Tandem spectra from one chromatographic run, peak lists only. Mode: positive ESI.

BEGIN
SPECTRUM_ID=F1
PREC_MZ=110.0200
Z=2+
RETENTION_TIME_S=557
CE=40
M/Z | rel. int.
----- | -----
72.9370 | 57
76.5152 | 43
86.5056 | 44
87.0040 | 999
87.5054 | 63
96.0095 | 244
98.5121 | 65
113.9635 | 306
131.9740 | 211
END

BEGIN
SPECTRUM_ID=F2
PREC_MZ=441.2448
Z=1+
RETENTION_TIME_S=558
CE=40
M/Z | rel. int.
----- | -----
163.3590 | 120
245.1377 | 120
441.2474 | 999
END

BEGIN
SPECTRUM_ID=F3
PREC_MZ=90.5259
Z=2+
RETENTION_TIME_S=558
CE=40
M/Z | rel. int.
----- | -----
51.6818 | 67
56.9651 | 999
58.5051 | 60
65.9389 | 53
67.5100 | 328
76.5152 | 550
92.6820 | 61
94.1910 | 52
110.3838 | 58
153.3893 | 55
END

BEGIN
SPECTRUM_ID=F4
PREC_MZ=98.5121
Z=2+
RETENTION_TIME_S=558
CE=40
M/Z | rel. int.
----- | -----
56.9652 | 919
57.0450 | 519
57.0530 | 104
59.3754 | 93
67.5102 | 125
72.0445 | 215
76.5153 | 215
87.0039 | 999
87.6018 | 95
96.0092 | 214
113.9635 | 513
120.0591 | 96
131.9741 | 410
END

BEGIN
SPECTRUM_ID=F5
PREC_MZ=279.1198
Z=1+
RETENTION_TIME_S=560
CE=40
M/Z | rel. int.
----- | -----
89.8627 | 187
203.9140 | 183
277.0699 | 206
279.1211 | 999
END

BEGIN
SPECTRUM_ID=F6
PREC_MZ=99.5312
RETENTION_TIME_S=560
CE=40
M/Z | rel. int.
----- | -----
54.0347 | 296
56.9651 | 999
72.0442 | 312
83.0131 | 339
END

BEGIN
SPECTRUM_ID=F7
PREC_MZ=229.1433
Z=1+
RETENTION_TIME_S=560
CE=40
M/Z | rel. int.
----- | -----
51.3497 | 855
61.0831 | 927
71.6144 | 984
88.1411 | 979
91.0610 | 925
174.5629 | 972
192.6667 | 879
223.5623 | 999
END

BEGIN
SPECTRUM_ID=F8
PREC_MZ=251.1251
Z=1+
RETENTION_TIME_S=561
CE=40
M/Z | rel. int.
----- | -----
57.9398 | 242
78.8832 | 252
174.9638 | 284
187.0302 | 236
251.1262 | 999
END

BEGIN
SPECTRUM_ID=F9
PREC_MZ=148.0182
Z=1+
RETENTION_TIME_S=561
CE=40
M/Z | rel. int.
----- | -----
56.9651 | 192
68.9522 | 213
91.0543 | 999
99.0032 | 292
100.0244 | 286
118.0354 | 220
122.0192 | 357
125.9608 | 175
128.0195 | 390
END

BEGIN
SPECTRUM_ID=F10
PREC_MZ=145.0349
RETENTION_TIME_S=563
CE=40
M/Z | rel. int.
----- | -----
60.9579 | 44
62.9293 | 345
84.9595 | 120
90.0198 | 50
97.0077 | 256
99.0030 | 50
102.9704 | 57
121.9662 | 509
122.0192 | 999
END

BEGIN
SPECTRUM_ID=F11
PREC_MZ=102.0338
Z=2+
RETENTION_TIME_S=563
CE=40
M/Z | rel. int.
----- | -----
56.9651 | 999
58.5049 | 79
59.0606 | 55
60.0447 | 245
61.0398 | 62
67.5100 | 396
76.5152 | 420
79.0178 | 287
85.5206 | 81
88.0231 | 339
END

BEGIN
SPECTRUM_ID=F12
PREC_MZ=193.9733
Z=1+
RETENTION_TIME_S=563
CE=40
M/Z | rel. int.
----- | -----
73.9551 | 77
102.9998 | 114
107.0491 | 100
135.0440 | 999
END

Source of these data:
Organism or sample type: Canis lupus familiaris
Instrument: Thermo Q Exactive Orbitrap
Material: serum
Sample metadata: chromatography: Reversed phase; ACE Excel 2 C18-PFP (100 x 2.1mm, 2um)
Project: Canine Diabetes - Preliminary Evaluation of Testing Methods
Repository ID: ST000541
